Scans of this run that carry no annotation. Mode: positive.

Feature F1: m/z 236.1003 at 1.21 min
peaks:
  118.060: 21
  149.058: 20
  150.065: 66
  162.064: 25
  176.042: 17
  190.098: 27
  191.104: 16
  200.080: 45
  218.092: 100
  219.089: 30

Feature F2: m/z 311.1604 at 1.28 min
peaks:
  111.054: 35
  136.077: 35
  137.053: 31
  178.066: 37
  179.002: 41
  180.031: 31
  195.065: 100
  205.048: 40
  211.108: 40
  311.156: 42

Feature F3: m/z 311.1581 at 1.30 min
peaks:
  103.054: 37
  111.056: 47
  161.072: 32
  162.090: 30
  166.052: 26
  177.053: 26
  195.068: 100
  211.108: 54
  221.122: 30
  311.159: 32

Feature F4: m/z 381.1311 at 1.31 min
peaks:
  110.071: 44
  120.081: 75
  126.089: 43
  156.079: 100
  173.126: 35
  178.132: 37
  208.087: 40
  230.082: 37
  236.086: 35
  254.098: 37

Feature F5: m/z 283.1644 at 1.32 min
peaks:
  136.076: 16
  136.095: 14
  137.108: 17
  146.064: 13
  161.066: 11
  162.053: 15
  165.055: 28
  183.111: 48
  237.162: 14
  283.165: 100

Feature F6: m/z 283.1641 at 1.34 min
peaks:
  101.059: 14
  110.069: 10
  137.063: 12
  152.062: 10
  165.054: 29
  169.994: 10
  181.098: 11
  183.113: 46
  184.118: 15
  283.164: 100

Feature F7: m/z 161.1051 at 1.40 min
peaks:
  103.055: 8
  115.056: 16
  117.060: 22
  118.064: 11
  127.053: 9
  143.071: 54
  144.079: 100
  145.081: 17
  155.061: 12
  156.068: 9

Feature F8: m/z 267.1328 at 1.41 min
peaks:
  110.075: 31
  120.079: 100
  129.101: 31
  130.059: 28
  146.093: 24
  163.079: 33
  166.085: 24
  167.080: 28
  170.083: 23
  209.093: 23

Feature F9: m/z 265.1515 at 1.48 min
peaks:
  103.054: 36
  120.080: 100
  121.085: 20
  144.047: 16
  144.080: 15
  153.067: 18
  154.046: 16
  231.071: 18
  249.087: 15
  263.138: 19

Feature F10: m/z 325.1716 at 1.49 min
peaks:
  120.078: 36
  125.067: 57
  163.075: 47
  163.131: 30
  164.100: 30
  197.123: 36
  202.106: 32
  207.111: 35
  225.118: 100
  325.169: 40

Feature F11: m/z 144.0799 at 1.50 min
peaks:
  91.053: 6
  103.055: 8
  115.053: 76
  116.058: 14
  117.058: 52
  126.049: 8
  127.053: 10
  128.049: 12
  142.064: 33
  144.079: 100

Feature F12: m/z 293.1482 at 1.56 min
peaks:
  120.083: 26
  136.074: 100
  149.109: 19
  162.047: 19
  185.077: 18
  196.059: 18
  233.078: 24
  247.109: 24
  275.112: 19
  291.129: 20

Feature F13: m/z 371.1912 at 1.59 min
peaks:
  126.055: 11
  129.100: 27
  134.062: 12
  136.072: 11
  187.108: 17
  197.159: 11
  253.126: 13
  271.135: 11
  339.079: 12
  371.188: 100

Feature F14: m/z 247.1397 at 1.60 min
peaks:
  128.062: 29
  129.070: 45
  130.066: 23
  132.076: 30
  144.077: 34
  156.080: 100
  170.060: 42
  174.089: 32
  183.058: 23
  188.107: 30

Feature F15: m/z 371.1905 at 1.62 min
peaks:
  110.068: 15
  129.102: 25
  141.065: 17
  163.075: 18
  197.102: 16
  228.096: 16
  324.131: 21
  329.023: 16
  353.184: 25
  371.190: 100

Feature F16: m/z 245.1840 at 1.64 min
peaks:
  129.068: 34
  132.079: 32
  146.059: 37
  156.078: 100
  160.073: 29
  174.090: 43
  174.112: 29
  184.076: 27
  199.085: 36
  199.115: 29

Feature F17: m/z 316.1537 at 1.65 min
peaks:
  110.069: 36
  147.044: 33
  156.092: 29
  185.084: 52
  216.101: 96
  229.159: 29
  284.129: 34
  285.130: 58
  301.131: 35
  316.153: 100

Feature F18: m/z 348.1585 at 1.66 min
peaks:
  120.081: 20
  126.053: 16
  139.039: 17
  146.074: 18
  169.059: 17
  184.043: 21
  230.084: 19
  256.110: 100
  268.166: 18
  348.154: 42

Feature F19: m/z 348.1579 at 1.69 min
peaks:
  110.068: 16
  127.051: 15
  158.091: 16
  167.081: 28
  171.040: 16
  199.183: 19
  200.075: 15
  256.109: 100
  258.112: 15
  348.157: 31

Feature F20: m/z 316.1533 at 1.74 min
peaks:
  129.102: 31
  130.065: 37
  170.064: 24
  184.076: 31
  185.083: 71
  209.095: 24
  216.100: 54
  284.130: 52
  285.137: 100
  316.154: 85

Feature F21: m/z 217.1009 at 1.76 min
peaks:
  115.053: 19
  117.072: 7
  130.062: 9
  140.102: 7
  143.074: 24
  144.080: 100
  145.083: 9
  149.093: 8
  154.065: 7
  154.093: 14

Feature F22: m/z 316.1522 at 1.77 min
peaks:
  110.065: 36
  130.086: 28
  184.073: 39
  185.081: 48
  186.089: 23
  207.058: 21
  216.098: 56
  226.124: 31
  285.135: 59
  316.153: 100

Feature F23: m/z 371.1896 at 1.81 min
peaks:
  129.106: 19
  136.075: 20
  137.075: 17
  160.072: 27
  167.090: 18
  190.084: 25
  211.083: 17
  219.070: 19
  353.196: 17
  371.190: 100

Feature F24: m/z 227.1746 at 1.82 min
peaks:
  126.055: 100
  127.051: 20
  131.108: 15
  134.061: 19
  136.070: 16
  137.087: 15
  156.081: 21
  183.091: 25
  208.994: 17
  210.068: 27

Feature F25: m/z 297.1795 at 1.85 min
peaks:
  97.077: 20
  101.060: 21
  119.048: 29
  120.081: 22
  136.077: 46
  180.050: 28
  195.110: 26
  197.128: 54
  221.090: 22
  297.179: 100

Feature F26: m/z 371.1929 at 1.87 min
peaks:
  117.073: 22
  129.104: 48
  134.056: 24
  156.099: 24
  164.066: 22
  173.102: 26
  205.088: 23
  208.091: 34
  213.022: 22
  371.193: 100

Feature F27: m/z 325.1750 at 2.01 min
peaks:
  120.083: 18
  149.074: 16
  151.038: 14
  161.105: 15
  162.110: 15
  189.098: 28
  207.115: 100
  208.119: 31
  210.111: 52
  325.172: 34

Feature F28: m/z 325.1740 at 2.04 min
peaks:
  122.098: 14
  133.076: 15
  189.103: 29
  193.092: 15
  207.111: 100
  208.118: 18
  210.112: 53
  279.129: 14
  281.158: 17
  325.173: 51

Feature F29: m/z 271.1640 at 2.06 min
peaks:
  91.055: 16
  108.040: 20
  133.080: 18
  136.074: 18
  154.086: 23
  164.998: 19
  190.074: 16
  229.066: 18
  229.145: 19
  271.162: 100

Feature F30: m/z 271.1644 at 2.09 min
peaks:
  108.045: 14
  136.073: 19
  150.088: 17
  154.086: 17
  162.062: 16
  163.086: 15
  184.073: 15
  198.065: 15
  215.082: 19
  271.163: 100

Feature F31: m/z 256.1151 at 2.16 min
peaks:
  122.060: 27
  122.992: 22
  135.084: 34
  152.999: 100
  154.005: 50
  162.056: 24
  168.990: 39
  171.009: 38
  171.033: 28
  176.063: 26

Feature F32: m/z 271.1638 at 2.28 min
peaks:
  94.065: 10
  101.059: 10
  109.084: 7
  136.076: 31
  138.089: 10
  150.086: 7
  154.084: 17
  171.113: 13
  215.082: 10
  271.165: 100

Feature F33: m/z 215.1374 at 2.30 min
peaks:
  98.095: 13
  108.052: 13
  110.064: 13
  122.092: 13
  136.078: 22
  143.070: 23
  144.081: 100
  151.100: 13
  170.069: 19
  170.098: 21

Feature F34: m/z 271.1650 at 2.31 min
peaks:
  108.083: 14
  119.016: 14
  126.092: 18
  129.105: 10
  136.075: 32
  144.100: 10
  154.085: 19
  169.080: 14
  171.112: 19
  271.163: 100

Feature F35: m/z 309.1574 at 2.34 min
peaks:
  100.026: 33
  120.078: 40
  129.026: 100
  146.024: 37
  162.047: 35
  181.048: 93
  182.058: 37
  225.076: 49
  260.061: 42
  275.092: 94

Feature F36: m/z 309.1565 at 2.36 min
peaks:
  129.025: 100
  151.040: 60
  168.049: 31
  181.050: 71
  188.050: 32
  225.073: 60
  229.069: 34
  231.065: 38
  262.106: 31
  275.088: 81

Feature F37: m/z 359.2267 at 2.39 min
peaks:
  129.105: 33
  155.119: 24
  156.101: 24
  182.128: 72
  183.114: 100
  196.144: 56
  197.129: 44
  200.075: 23
  201.122: 40
  210.125: 25

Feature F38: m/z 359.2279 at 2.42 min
peaks:
  138.088: 38
  155.120: 38
  163.039: 36
  175.119: 40
  182.129: 46
  183.112: 73
  196.145: 74
  197.128: 100
  198.133: 43
  201.123: 43

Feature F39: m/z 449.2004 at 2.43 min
peaks:
  120.079: 53
  129.099: 47
  136.075: 26
  146.054: 32
  178.090: 26
  195.074: 28
  237.125: 26
  274.117: 32
  300.137: 26
  449.199: 100

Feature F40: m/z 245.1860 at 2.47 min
peaks:
  132.100: 11
  169.074: 11
  170.059: 49
  179.059: 16
  197.071: 100
  198.075: 50
  215.081: 68
  215.127: 11
  216.088: 25
  243.085: 11

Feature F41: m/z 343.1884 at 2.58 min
peaks:
  118.086: 23
  141.102: 20
  142.087: 23
  155.119: 29
  163.039: 23
  187.111: 20
  200.139: 30
  206.084: 16
  341.215: 18
  343.188: 100

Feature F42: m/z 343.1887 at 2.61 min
peaks:
  108.043: 21
  136.075: 29
  141.104: 24
  155.111: 21
  170.084: 22
  183.110: 25
  187.106: 37
  200.141: 36
  341.160: 28
  343.190: 100

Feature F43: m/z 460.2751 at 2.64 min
peaks:
  120.082: 35
  122.068: 34
  129.102: 36
  136.076: 24
  157.132: 32
  159.113: 100
  161.092: 26
  162.086: 28
  187.110: 57
  202.081: 25

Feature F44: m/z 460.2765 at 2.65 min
peaks:
  110.070: 23
  129.103: 41
  136.072: 54
  159.111: 100
  185.128: 32
  187.108: 56
  187.142: 23
  201.126: 21
  215.140: 24
  243.072: 23

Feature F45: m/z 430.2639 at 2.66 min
peaks:
  136.077: 32
  143.117: 100
  171.113: 75
  201.119: 30
  213.160: 27
  215.139: 71
  223.107: 26
  228.131: 72
  267.104: 27
  428.168: 27

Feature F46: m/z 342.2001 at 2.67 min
peaks:
  101.058: 88
  110.069: 88
  123.090: 76
  156.075: 92
  183.109: 75
  223.108: 100
  241.119: 82
  295.163: 75
  323.154: 86
  340.159: 86

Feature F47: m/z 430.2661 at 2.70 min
peaks:
  143.118: 82
  171.112: 100
  185.123: 36
  185.159: 73
  197.126: 34
  201.121: 34
  213.162: 40
  215.141: 37
  228.132: 58
  428.208: 37

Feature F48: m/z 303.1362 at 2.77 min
peaks:
  123.066: 22
  132.099: 18
  142.066: 15
  160.098: 17
  195.092: 100
  196.090: 16
  206.083: 17
  245.109: 20
  285.125: 43
  303.136: 16

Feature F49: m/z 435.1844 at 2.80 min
peaks:
  110.072: 28
  120.080: 67
  136.076: 42
  150.089: 28
  156.074: 31
  166.090: 30
  223.073: 41
  271.144: 32
  361.141: 37
  435.187: 100

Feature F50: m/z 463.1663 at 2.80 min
peaks:
  122.073: 61
  129.103: 36
  139.096: 37
  143.087: 38
  156.081: 34
  158.099: 39
  186.113: 33
  201.087: 38
  201.120: 37
  463.164: 100

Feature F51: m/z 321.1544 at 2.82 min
peaks:
  129.105: 10
  135.066: 13
  136.075: 16
  185.082: 10
  203.093: 100
  219.112: 16
  221.101: 37
  303.146: 11
  319.161: 18
  321.156: 63

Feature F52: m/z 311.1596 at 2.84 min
peaks:
  111.056: 13
  112.038: 16
  193.096: 23
  209.127: 24
  211.053: 21
  211.107: 42
  211.143: 16
  293.150: 13
  309.182: 15
  311.161: 100

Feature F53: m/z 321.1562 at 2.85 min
peaks:
  110.073: 33
  119.060: 35
  129.102: 50
  166.053: 30
  203.093: 96
  219.111: 100
  221.100: 50
  301.160: 27
  319.166: 92
  321.152: 92

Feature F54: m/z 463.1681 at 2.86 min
peaks:
  110.070: 35
  122.072: 74
  123.080: 48
  136.075: 44
  147.079: 35
  158.096: 29
  173.130: 47
  187.106: 30
  215.139: 33
  463.167: 100

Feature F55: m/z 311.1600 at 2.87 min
peaks:
  111.056: 10
  112.041: 15
  129.102: 13
  193.097: 35
  209.128: 27
  211.056: 10
  211.107: 39
  293.145: 16
  309.183: 38
  311.161: 100

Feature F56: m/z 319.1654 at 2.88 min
peaks:
  108.082: 13
  110.074: 13
  119.060: 24
  136.076: 14
  195.090: 15
  202.085: 13
  206.078: 13
  219.113: 83
  257.085: 13
  319.166: 100

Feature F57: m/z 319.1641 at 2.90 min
peaks:
  110.074: 21
  113.070: 32
  119.060: 22
  120.079: 29
  173.130: 30
  195.092: 23
  203.090: 20
  219.112: 100
  221.094: 22
  319.167: 95

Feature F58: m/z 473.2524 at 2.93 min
peaks:
  102.055: 66
  120.081: 41
  129.102: 45
  130.088: 71
  155.078: 48
  155.121: 36
  183.078: 64
  215.141: 40
  245.110: 100
  246.119: 38

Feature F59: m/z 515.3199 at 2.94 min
peaks:
  136.076: 29
  146.061: 27
  157.138: 23
  163.043: 25
  183.113: 36
  197.130: 25
  200.138: 27
  228.134: 100
  229.142: 24
  327.202: 52

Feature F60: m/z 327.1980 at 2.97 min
peaks:
  129.102: 39
  136.074: 52
  150.092: 28
  175.085: 100
  192.103: 30
  210.112: 61
  215.138: 54
  216.104: 33
  309.175: 29
  327.193: 75

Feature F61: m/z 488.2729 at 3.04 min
peaks:
  129.100: 55
  143.118: 100
  169.061: 25
  171.115: 28
  189.122: 26
  197.130: 23
  201.125: 23
  213.088: 27
  231.098: 32
  259.096: 24

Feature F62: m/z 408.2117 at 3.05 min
peaks:
  120.082: 100
  129.103: 25
  134.064: 25
  136.076: 93
  146.062: 42
  163.078: 25
  233.165: 45
  250.123: 40
  251.111: 31
  406.198: 43

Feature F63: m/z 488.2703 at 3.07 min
peaks:
  102.057: 67
  129.104: 47
  143.119: 69
  157.095: 60
  201.089: 76
  215.142: 47
  231.099: 100
  247.121: 57
  258.107: 45
  259.091: 54

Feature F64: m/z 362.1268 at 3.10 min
peaks:
  120.081: 62
  123.044: 77
  129.102: 70
  163.037: 88
  182.096: 54
  207.083: 64
  208.084: 51
  235.075: 100
  239.071: 68
  253.087: 93

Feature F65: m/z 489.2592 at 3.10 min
peaks:
  129.103: 45
  143.121: 42
  167.075: 43
  171.116: 37
  215.139: 64
  228.135: 36
  231.099: 100
  243.135: 59
  244.091: 37
  259.088: 81

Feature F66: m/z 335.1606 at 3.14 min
peaks:
  120.082: 13
  129.102: 10
  135.056: 28
  136.061: 8
  235.108: 97
  236.110: 16
  237.117: 7
  317.143: 9
  333.181: 10
  335.161: 100

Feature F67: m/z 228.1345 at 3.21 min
peaks:
  154.065: 44
  155.066: 8
  180.070: 4
  181.076: 100
  182.079: 21
  199.087: 73
  200.091: 11
  209.072: 5

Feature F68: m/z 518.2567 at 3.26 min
peaks:
  116.073: 34
  129.101: 69
  136.075: 83
  147.077: 35
  157.133: 42
  173.129: 52
  187.106: 100
  187.147: 48
  188.110: 35
  201.127: 62

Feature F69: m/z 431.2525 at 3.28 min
peaks:
  120.081: 49
  129.103: 42
  132.099: 53
  159.078: 72
  164.071: 43
  173.131: 100
  197.130: 44
  201.120: 42
  229.154: 53
  243.130: 85

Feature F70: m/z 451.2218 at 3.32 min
peaks:
  120.081: 100
  129.101: 17
  130.087: 24
  147.113: 14
  159.074: 17
  164.069: 16
  187.070: 14
  207.114: 14
  235.110: 19
  265.156: 17

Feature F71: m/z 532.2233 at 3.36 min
peaks:
  136.079: 9
  231.066: 13
  275.089: 16
  293.078: 8
  297.112: 10
  342.109: 12
  383.108: 9
  473.148: 100
  474.149: 24
  532.223: 19

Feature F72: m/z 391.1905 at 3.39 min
peaks:
  110.070: 11
  128.108: 14
  129.104: 24
  136.076: 54
  211.090: 11
  273.124: 40
  274.131: 14
  291.135: 11
  389.184: 13
  391.189: 100

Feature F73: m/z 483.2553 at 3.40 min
peaks:
  120.081: 22
  136.076: 28
  178.099: 35
  181.097: 20
  206.092: 27
  307.140: 17
  335.140: 21
  370.172: 51
  424.221: 13
  483.259: 100

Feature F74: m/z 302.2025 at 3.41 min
peaks:
  100.077: 19
  112.077: 14
  120.084: 13
  129.100: 12
  140.071: 13
  143.118: 100
  144.120: 13
  180.105: 11
  238.181: 12
  266.172: 17

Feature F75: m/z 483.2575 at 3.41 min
peaks:
  120.083: 18
  136.076: 27
  150.055: 15
  178.098: 42
  181.095: 22
  206.091: 49
  265.127: 14
  335.142: 18
  370.173: 66
  483.259: 100

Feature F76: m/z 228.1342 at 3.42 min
peaks:
  126.054: 4
  145.062: 5
  153.057: 5
  154.066: 50
  155.068: 11
  180.069: 6
  181.076: 100
  182.079: 19
  199.088: 74
  200.088: 10

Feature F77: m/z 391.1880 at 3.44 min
peaks:
  120.081: 5
  129.104: 5
  136.076: 6
  173.071: 6
  175.074: 4
  245.128: 10
  273.124: 56
  274.127: 12
  291.134: 13
  391.189: 100

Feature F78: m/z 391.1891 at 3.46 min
peaks:
  120.082: 6
  129.103: 6
  136.076: 11
  173.071: 11
  229.148: 5
  245.131: 8
  273.125: 67
  274.129: 12
  291.133: 16
  391.187: 100

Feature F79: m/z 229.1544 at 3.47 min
peaks:
  121.104: 10
  149.096: 12
  154.066: 54
  155.066: 11
  179.058: 8
  180.062: 13
  181.076: 100
  182.079: 26
  199.087: 40
  200.090: 19

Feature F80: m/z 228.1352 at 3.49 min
peaks:
  105.069: 8
  121.102: 10
  133.100: 10
  134.095: 10
  154.066: 44
  180.067: 10
  180.103: 21
  181.076: 100
  182.079: 13
  199.087: 47

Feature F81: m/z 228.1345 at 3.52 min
peaks:
  107.087: 22
  121.102: 28
  133.102: 23
  151.112: 18
  154.066: 45
  155.068: 13
  163.111: 23
  181.077: 100
  182.081: 22
  199.088: 49

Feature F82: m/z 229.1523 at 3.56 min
peaks:
  95.054: 28
  105.069: 33
  119.086: 35
  133.103: 80
  135.117: 28
  149.096: 24
  151.114: 72
  154.066: 54
  181.076: 100
  199.085: 89

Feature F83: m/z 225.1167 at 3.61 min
peaks:
  91.055: 29
  105.069: 28
  119.086: 100
  133.104: 34
  137.095: 53
  148.076: 33
  154.066: 27
  164.110: 39
  181.077: 73
  199.087: 29

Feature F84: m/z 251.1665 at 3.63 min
peaks:
  93.057: 22
  95.086: 27
  120.082: 27
  145.097: 23
  150.129: 100
  171.080: 22
  178.120: 21
  191.148: 41
  193.117: 27
  249.160: 23

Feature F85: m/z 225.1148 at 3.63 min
peaks:
  91.055: 19
  119.086: 35
  120.082: 21
  126.055: 20
  133.100: 19
  137.097: 48
  148.077: 22
  154.064: 32
  181.076: 100
  199.088: 40

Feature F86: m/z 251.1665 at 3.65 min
peaks:
  133.074: 13
  147.093: 34
  150.129: 51
  161.108: 57
  162.110: 13
  189.102: 12
  193.103: 15
  207.114: 40
  208.114: 12
  235.109: 100

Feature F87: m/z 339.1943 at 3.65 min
peaks:
  136.075: 21
  137.083: 10
  151.077: 11
  163.089: 10
  164.072: 12
  175.123: 8
  182.083: 8
  194.122: 9
  196.098: 100
  197.083: 25

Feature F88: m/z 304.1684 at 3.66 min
peaks:
  100.078: 26
  156.083: 23
  160.078: 100
  161.079: 34
  172.065: 34
  180.103: 22
  213.102: 21
  243.074: 21
  272.114: 33
  304.167: 61

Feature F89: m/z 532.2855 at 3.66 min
peaks:
  129.103: 77
  131.078: 36
  136.077: 100
  156.013: 75
  225.081: 42
  228.141: 37
  285.024: 40
  319.081: 61
  325.103: 40
  473.148: 50

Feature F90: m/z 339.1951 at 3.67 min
peaks:
  126.093: 8
  136.078: 22
  137.060: 7
  137.084: 6
  151.075: 13
  164.073: 9
  181.100: 4
  194.118: 7
  196.098: 100
  197.084: 29

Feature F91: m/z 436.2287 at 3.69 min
peaks:
  120.083: 30
  129.100: 33
  145.029: 29
  159.092: 32
  180.103: 58
  265.088: 94
  291.066: 47
  348.128: 100
  419.200: 84
  436.226: 79

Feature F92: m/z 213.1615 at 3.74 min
peaks:
  107.051: 8
  121.065: 23
  123.046: 100
  124.049: 33
  137.056: 13
  149.061: 71
  150.062: 17
  160.044: 8
  165.092: 19
  193.089: 9

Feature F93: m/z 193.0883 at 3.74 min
peaks:
  116.050: 37
  118.068: 73
  119.068: 27
  123.046: 100
  124.048: 35
  135.046: 29
  145.077: 38
  146.064: 27
  173.075: 39
  191.083: 92

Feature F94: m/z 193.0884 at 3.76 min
peaks:
  105.071: 35
  116.051: 89
  118.066: 65
  119.070: 53
  123.045: 88
  135.047: 35
  145.078: 89
  149.061: 64
  173.070: 98
  191.083: 100

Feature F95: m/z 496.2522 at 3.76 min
peaks:
  149.061: 14
  175.041: 42
  283.101: 12
  309.080: 12
  351.088: 19
  408.150: 100
  409.155: 23
  478.243: 15
  479.226: 12
  496.249: 83

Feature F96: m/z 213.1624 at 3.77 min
peaks:
  95.088: 6
  103.057: 8
  109.101: 8
  121.065: 16
  123.046: 100
  124.050: 13
  149.060: 46
  150.066: 14
  165.093: 19
  166.121: 7

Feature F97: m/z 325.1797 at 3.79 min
peaks:
  126.093: 14
  136.077: 61
  137.062: 6
  137.081: 7
  164.072: 100
  165.075: 12
  182.083: 20
  270.116: 6

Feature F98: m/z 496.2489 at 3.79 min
peaks:
  120.082: 40
  129.104: 23
  136.079: 36
  173.093: 22
  175.040: 34
  185.161: 28
  351.094: 38
  408.151: 100
  409.153: 23
  496.251: 97

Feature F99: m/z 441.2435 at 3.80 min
peaks:
  187.146: 6
  229.157: 17
  242.122: 4
  243.128: 23
  244.133: 6
  316.157: 100
  317.160: 20
  441.241: 4

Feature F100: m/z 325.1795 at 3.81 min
peaks:
  124.077: 5
  126.092: 17
  136.077: 79
  137.063: 10
  137.078: 8
  164.072: 100
  165.058: 9
  165.075: 11
  182.083: 24
  224.168: 5

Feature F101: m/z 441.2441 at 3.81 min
peaks:
  120.082: 6
  215.140: 4
  229.157: 13
  243.129: 28
  244.132: 8
  299.127: 6
  316.158: 100
  317.160: 21
  318.170: 7

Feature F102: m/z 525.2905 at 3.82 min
peaks:
  120.081: 30
  136.077: 28
  201.127: 20
  215.139: 15
  223.113: 24
  228.135: 17
  279.140: 18
  394.172: 17
  412.189: 16
  525.292: 100

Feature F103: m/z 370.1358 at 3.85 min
peaks:
  120.081: 47
  122.026: 50
  165.003: 48
  176.069: 46
  188.073: 100
  189.074: 43
  214.111: 78
  309.030: 46
  352.120: 49
  368.155: 82

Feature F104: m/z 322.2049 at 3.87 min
peaks:
  120.084: 40
  126.092: 43
  130.066: 27
  136.078: 100
  164.072: 68
  164.105: 29
  166.094: 24
  182.083: 42
  223.147: 28
  261.162: 39

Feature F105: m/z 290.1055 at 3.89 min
peaks:
  113.025: 27
  118.066: 100
  129.104: 29
  130.067: 80
  144.081: 32
  163.041: 27
  170.099: 82
  175.043: 27
  188.068: 30
  229.102: 32

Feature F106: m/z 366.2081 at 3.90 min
peaks:
  103.055: 12
  120.082: 97
  121.085: 15
  139.042: 11
  144.083: 29
  162.092: 53
  173.134: 23
  207.115: 100
  208.118: 17
  364.204: 11

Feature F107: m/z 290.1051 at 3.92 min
peaks:
  109.027: 27
  118.067: 100
  119.070: 19
  130.067: 36
  136.078: 20
  146.063: 22
  155.034: 27
  170.059: 20
  170.097: 26
  188.078: 20

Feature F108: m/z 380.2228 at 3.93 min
peaks:
  120.082: 28
  142.125: 23
  166.089: 15
  176.107: 13
  187.146: 100
  188.146: 31
  218.058: 13
  219.086: 13
  221.133: 18
  380.219: 15

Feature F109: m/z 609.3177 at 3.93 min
peaks:
  136.077: 9
  143.115: 8
  186.088: 9
  247.138: 13
  263.102: 7
  263.153: 7
  292.098: 11
  362.166: 11
  434.191: 7
  609.321: 100

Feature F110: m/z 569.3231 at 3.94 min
peaks:
  120.082: 6
  155.080: 5
  159.092: 5
  173.124: 4
  185.166: 11
  213.161: 7
  245.115: 24
  246.116: 5
  357.217: 5
  569.322: 100

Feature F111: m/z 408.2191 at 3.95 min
peaks:
  102.055: 24
  120.081: 100
  121.085: 27
  136.076: 75
  166.087: 42
  197.130: 57
  215.140: 84
  249.163: 23
  263.174: 45
  279.174: 20

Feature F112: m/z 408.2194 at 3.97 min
peaks:
  120.082: 89
  128.110: 18
  136.077: 100
  150.092: 22
  166.090: 28
  180.099: 23
  197.131: 36
  215.140: 70
  406.163: 19
  406.234: 17

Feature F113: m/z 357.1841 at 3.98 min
peaks:
  120.082: 100
  146.060: 38
  164.112: 50
  177.056: 41
  180.106: 47
  199.181: 60
  209.136: 46
  215.087: 42
  231.098: 35
  357.185: 40

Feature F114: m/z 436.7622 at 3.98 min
peaks:
  120.080: 48
  129.103: 100
  136.071: 47
  173.128: 89
  201.123: 52
  208.103: 42
  211.147: 45
  216.136: 62
  230.120: 52
  348.125: 55

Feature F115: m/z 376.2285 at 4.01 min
peaks:
  103.056: 29
  120.083: 100
  146.061: 21
  164.079: 22
  172.117: 66
  180.105: 27
  185.166: 70
  188.072: 33
  217.140: 53
  257.100: 22

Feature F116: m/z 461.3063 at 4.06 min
peaks:
  120.081: 31
  129.104: 33
  180.101: 43
  215.069: 23
  227.107: 23
  261.117: 22
  332.225: 59
  415.303: 45
  446.326: 22
  461.308: 100

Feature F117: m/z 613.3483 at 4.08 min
peaks:
  120.083: 4
  136.076: 4
  180.100: 4
  196.101: 3
  201.124: 4
  215.142: 5
  229.150: 3
  270.142: 3
  292.098: 10
  613.350: 100

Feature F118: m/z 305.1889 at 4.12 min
peaks:
  120.082: 11
  121.090: 11
  138.094: 19
  162.094: 8
  164.072: 9
  180.103: 100
  181.103: 7
  182.115: 6
  206.152: 7
  229.060: 6

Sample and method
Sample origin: Homo sapiens
MS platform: maXis
Study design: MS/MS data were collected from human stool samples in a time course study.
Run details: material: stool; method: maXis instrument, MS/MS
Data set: Human Stool Study from Human Stool
Tags: Human, Time Course, Stool
MassIVE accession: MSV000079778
